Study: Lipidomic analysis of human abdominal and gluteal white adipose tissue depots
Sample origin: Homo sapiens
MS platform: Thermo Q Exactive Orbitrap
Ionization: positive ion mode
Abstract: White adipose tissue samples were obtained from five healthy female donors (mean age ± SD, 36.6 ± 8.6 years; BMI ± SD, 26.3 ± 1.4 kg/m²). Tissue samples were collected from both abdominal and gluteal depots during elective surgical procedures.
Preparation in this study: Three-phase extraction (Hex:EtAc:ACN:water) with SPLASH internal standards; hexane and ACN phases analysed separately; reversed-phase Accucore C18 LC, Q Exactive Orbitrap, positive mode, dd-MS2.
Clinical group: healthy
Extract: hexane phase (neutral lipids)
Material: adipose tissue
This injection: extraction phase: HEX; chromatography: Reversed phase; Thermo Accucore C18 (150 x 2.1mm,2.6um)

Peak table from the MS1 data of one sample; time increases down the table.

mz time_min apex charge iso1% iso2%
752.6056 17.87 3.2e5 - - -
752.7480 17.87 2.6e5 - - -
341.3053 17.87 2.3e5 - - -
894.6375 17.87 2.2e5 - - -
965.7013 17.87 2.1e5 - - -
453.3957 17.87 2.0e5 - - -
507.4416 17.87 1.3e5 - - -
311.9292 17.87 1.3e5 - - -
298.3471 17.87 1.2e5 - - -
773.6061 17.91 1.4e6 1 51 22
944.8267 17.91 1.0e6 1 70 -
949.7265 17.91 7.8e5 1 62 -
887.7521 17.91 6.2e5 - - -
782.7126 17.91 3.4e5 - - -
610.5408 17.91 1.8e5 - - -
279.1594 17.96 8.4e5 - - -
626.5375 17.96 1.7e5 - - -
799.6234 18.00 1.4e6 1 60 23
825.6389 18.00 9.9e5 1 62 21
939.7405 18.00 5.6e5 1 75 37
481.4255 18.00 2.5e5 - - -
515.8923 18.00 2.4e5 - - -
439.1507 18.00 1.5e5 - - -
425.2151 18.00 1.5e5 - - -
251.0003 18.00 1.5e5 - - -
941.6973 18.05 8.0e5 - - -
747.5908 18.05 8.0e5 1 53 -
498.9020 18.05 5.6e5 - - -
776.7513 18.05 4.7e5 - - -
566.8892 18.05 3.8e5 - - -
971.7912 18.05 3.3e5 - - -
277.1285 18.05 2.1e5 - - -
291.2533 18.05 2.1e5 - - -
299.1107 18.05 1.5e5 - - -
422.8825 18.05 1.5e5 - - -
255.2321 18.05 1.4e5 - - -
651.8669 18.05 1.2e5 - - -
369.1254 18.09 5.7e5 - - -
877.6684 18.09 3.5e5 1 53 -
750.7355 18.09 3.0e5 - - -
335.1254 18.09 2.6e5 - - -
556.8605 18.09 2.4e5 - - -
437.8760 18.09 1.8e5 - - -
868.6262 18.09 1.8e5 - - -
954.7490 18.09 1.7e5 - - -
940.7969 18.09 1.7e5 - - -
413.2667 18.14 1.3e6 1 26 -
913.7255 18.14 8.9e5 1 64 31
910.7486 18.14 8.0e5 1 73 -
858.7183 18.14 6.5e5 1 86 -
950.7916 18.14 3.9e5 - - -
488.8731 18.14 3.3e5 - - -
650.6831 18.14 2.3e5 - - -
406.2804 18.14 2.2e5 - - -
624.8481 18.14 2.1e5 - - -
702.8653 18.14 1.6e5 - - -
354.8949 18.14 1.2e5 - - -
923.7106 18.18 1.1e6 1 70 -
851.6526 18.18 6.3e5 1 69 -
802.7662 18.18 5.4e5 1 51 -
273.1675 18.18 3.6e5 - - -
939.6864 18.18 3.5e5 - - -
878.8158 18.18 3.1e5 - - -
583.8791 18.18 1.7e5 - - -
280.1627 18.18 1.6e5 - - -
887.7103 18.22 1.1e6 1 71 -
951.7405 18.22 6.8e5 - - -
942.7015 18.22 6.7e5 - - -
868.8062 18.22 5.2e5 1 85 -
953.7448 18.22 3.6e5 - - -
910.7875 18.22 2.0e5 - - -
281.2477 18.22 1.6e5 - - -
271.2269 18.22 1.6e5 - - -
862.7484 18.27 1.6e6 1 56 -
884.7327 18.27 1.3e6 - - -
885.7355 18.27 1.2e6 - - -
880.7393 18.27 9.8e5 1 56 -
849.7729 18.27 5.0e5 - - -
611.1851 18.27 2.3e5 - - -
1068.3488 18.31 1.5e6 1 82 110
938.7837 18.31 3.8e5 - - -
874.7880 18.36 8.5e5 1 39 -
603.5333 18.36 6.4e5 - - -
312.3627 18.36 5.5e5 - - -
906.7560 18.40 9.8e5 1 66 -
855.7254 18.40 7.5e5 - - -
775.6833 18.40 6.6e5 - - -
819.6230 18.44 1.2e6 - - -
573.4874 18.44 1.2e6 - - -
749.6652 18.44 7.4e5 - - -
908.6538 18.44 5.2e5 - - -
893.6723 18.44 5.0e5 - - -
252.1887 18.44 2.0e5 - - -
801.6926 18.49 1.3e6 1 81 -
970.7858 18.49 8.5e5 - - -
819.4803 18.49 6.8e5 - - -
792.9766 18.53 4.2e5 - - -
332.3310 18.53 3.8e5 - - -
545.4577 18.57 9.7e5 1 29 -
269.2114 18.57 4.1e5 - - -
